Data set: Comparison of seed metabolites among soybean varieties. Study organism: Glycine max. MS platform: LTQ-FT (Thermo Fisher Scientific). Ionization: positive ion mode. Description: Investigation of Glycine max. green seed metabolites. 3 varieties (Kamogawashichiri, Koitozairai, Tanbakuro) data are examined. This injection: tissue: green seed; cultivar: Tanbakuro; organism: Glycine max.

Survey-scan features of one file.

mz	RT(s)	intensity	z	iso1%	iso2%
188.017	3358	1.1e3	-	-	-
1102.613	3358	9.8e2	-	-	-
569.827	3358	9.0e2	-	-	-
1126.686	3360	2.1e3	-	-	-
1124.763	3360	2.0e3	-	-	-
562.321	3360	1.1e3	-	-	-
1139.479	3360	1.0e3	-	-	-
626.278	3360	9.7e2	-	-	-
1139.786	3360	9.5e2	-	-	-
699.595	3360	7.6e2	-	-	-
1124.598	3363	2.1e3	-	-	-
811.920	3363	1.1e3	-	-	-
562.339	3363	9.6e2	-	-	-
1124.557	3366	2.4e3	-	-	-
378.029	3366	2.0e3	-	-	-
726.508	3366	1.9e3	-	-	-
309.998	3366	1.5e3	-	-	-
1101.533	3366	1.3e3	-	-	-
376.053	3366	1.0e3	-	-	-
236.180	3369	1.2e3	-	-	-
1134.710	3369	8.3e2	-	-	-
1118.553	3369	7.0e2	-	-	-
376.019	3371	2.3e3	1	27	100
561.820	3371	1.6e3	-	-	-
236.177	3371	7.9e2	-	-	-
378.039	3374	3.4e3	1	22	18
1124.790	3374	1.4e3	-	-	-
1101.830	3374	1.0e3	-	-	-
1123.399	3374	1.0e3	-	-	-
1120.756	3374	9.7e2	-	-	-
376.053	3374	8.0e2	-	-	-
1103.753	3374	7.5e2	-	-	-
609.266	3377	1.3e3	-	-	-
1494.542	3377	1.3e3	-	-	-
379.031	3380	9.1e2	-	-	-
872.501	3380	7.4e2	-	-	-
874.583	3380	7.2e2	-	-	-
1123.737	3382	3.6e3	-	-	-
1123.595	3382	3.1e3	-	-	-
872.553	3382	1.1e3	-	-	-
1119.825	3382	7.2e2	-	-	-
561.835	3385	1.0e3	-	-	-
1123.469	3388	1.1e3	-	-	-
568.419	3388	9.8e2	-	-	-
117.589	3388	9.5e2	-	-	-
235.170	3388	9.5e2	-	-	-
188.018	3388	9.4e2	-	-	-
1125.775	3388	8.6e2	-	-	-
378.006	3388	8.0e2	-	-	-
610.260	3388	7.1e2	-	-	-
377.045	3388	7.1e2	-	-	-
551.404	3390	1.0e3	-	-	-
552.428	3393	3.8e3	-	-	-
585.431	3393	2.0e3	-	-	-
714.519	3396	1.9e3	-	-	-
710.475	3399	3.8e3	-	-	-
1140.704	3399	3.6e3	-	-	-
714.506	3399	3.3e3	1	39	-
1132.791	3399	3.2e3	1	102	-
1133.835	3399	2.6e3	-	-	-
1146.755	3399	1.6e3	-	-	-
693.450	3401	4.6e3	-	-	-
1132.649	3401	3.0e3	-	-	-
738.507	3401	2.5e3	-	-	-
776.588	3404	2.7e3	-	-	-
779.340	3406	5.0e3	-	-	-
784.554	3408	3.4e3	-	-	-
